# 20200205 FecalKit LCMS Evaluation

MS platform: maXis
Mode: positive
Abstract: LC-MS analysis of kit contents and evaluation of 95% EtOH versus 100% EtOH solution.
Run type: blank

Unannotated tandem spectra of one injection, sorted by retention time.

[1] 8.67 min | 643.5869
120.9875	342
136.9839	164
137.9850	47
138.9797	37
152.9798	48
170.9974	69
194.9736	38
197.0549	45
353.1944	40
365.1935	37
391.3060	77
392.3020	41
407.2992	69
627.5856	37
641.3401	66
641.4948	70
641.5610	49
643.5887	999

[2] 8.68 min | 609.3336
111.0876	38
138.0401	38
145.0249	37
167.1560	37
265.0933	38
279.0739	39
279.1412	48
285.1680	38
307.1552	48
311.0944	41
313.1849	38
350.1526	38
550.3655	38
556.5305	45
607.3200	79
607.4000	48
607.5265	40
609.3409	999

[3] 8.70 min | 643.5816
99.0154	65
118.9717	172
120.9874	644
122.9659	72
122.9846	160
136.9857	247
152.9794	111
154.9957	118
170.9888	80
178.9809	109
365.1949	94
373.2899	99
391.3010	247
392.3152	96
641.3127	107
641.3560	111
641.4695	76
643.5871	999

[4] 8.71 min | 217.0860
80.9173	93
82.9128	101
90.9483	54
114.9535	50
133.9004	44
135.9065	78
139.0515	52
148.9196	49
153.0684	55
157.0082	55
215.1021	45
217.0870	999

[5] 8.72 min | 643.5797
90.9471	52
120.9869	570
121.9880	58
136.9848	315
152.9834	95
170.9985	63
178.9807	133
235.1118	53
247.1547	61
281.0903	56
355.0636	50
365.1880	93
373.2888	71
391.2934	275
407.2960	72
640.4487	51
641.3403	103
643.5859	999

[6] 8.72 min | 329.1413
109.0761	67
129.0499	71
137.0327	98
137.1111	94
146.9963	73
174.9391	85
174.9740	69
181.0650	75
273.0602	77
275.1597	81
285.0100	77
299.1160	75
327.1396	140
327.2003	85
327.2657	75
327.3303	75
327.3551	106
329.1461	999

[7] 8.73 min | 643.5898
118.9738	72
120.9868	267
121.9887	91
122.9841	47
136.9846	343
137.9852	54
152.9805	171
154.9952	108
178.9790	45
281.0901	86
365.1893	49
373.2832	102
391.3004	248
392.3015	77
641.2839	53
641.3443	120
641.4462	63
643.5891	999

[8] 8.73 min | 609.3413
113.0343	42
124.0586	65
151.0493	51
224.0446	28
235.0547	30
255.1037	29
269.1349	29
283.2556	38
301.1626	40
323.1373	44
342.3318	49
343.2101	30
576.4108	32
607.3215	52
607.4112	77
607.4605	31
607.5265	30
609.3419	999

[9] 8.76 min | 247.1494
80.9135	22
107.0323	51
107.9356	23
123.9644	21
124.0609	999
125.0638	75
148.0638	102
165.0922	75
189.0918	37
206.1214	22
226.1541	27
247.1516	249

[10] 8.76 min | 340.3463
81.0376	70
83.0548	178
85.0699	54
95.0561	100
97.0727	186
100.0462	79
109.0743	65
111.0924	54
114.0643	112
135.0933	60
137.1121	56
184.1531	55
240.2141	49
303.2876	144
321.3019	304
322.3028	88
338.3320	999
340.3447	376

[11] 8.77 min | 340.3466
83.0542	64
85.0694	38
95.0557	48
97.0715	101
100.0473	49
123.0902	50
125.1079	54
135.0919	39
142.1008	62
149.1095	49
153.1047	35
212.1868	35
240.2188	36
303.2927	97
321.3039	222
322.3069	85
338.3325	999
340.3473	502

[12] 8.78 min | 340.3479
83.0541	34
88.0465	64
97.0727	47
109.0735	53
111.0901	41
114.0648	57
121.0755	43
122.0788	34
128.0831	34
135.0925	67
149.1077	39
153.1053	51
212.1851	75
303.2924	55
321.3067	139
322.3064	75
338.3325	829
340.3477	999
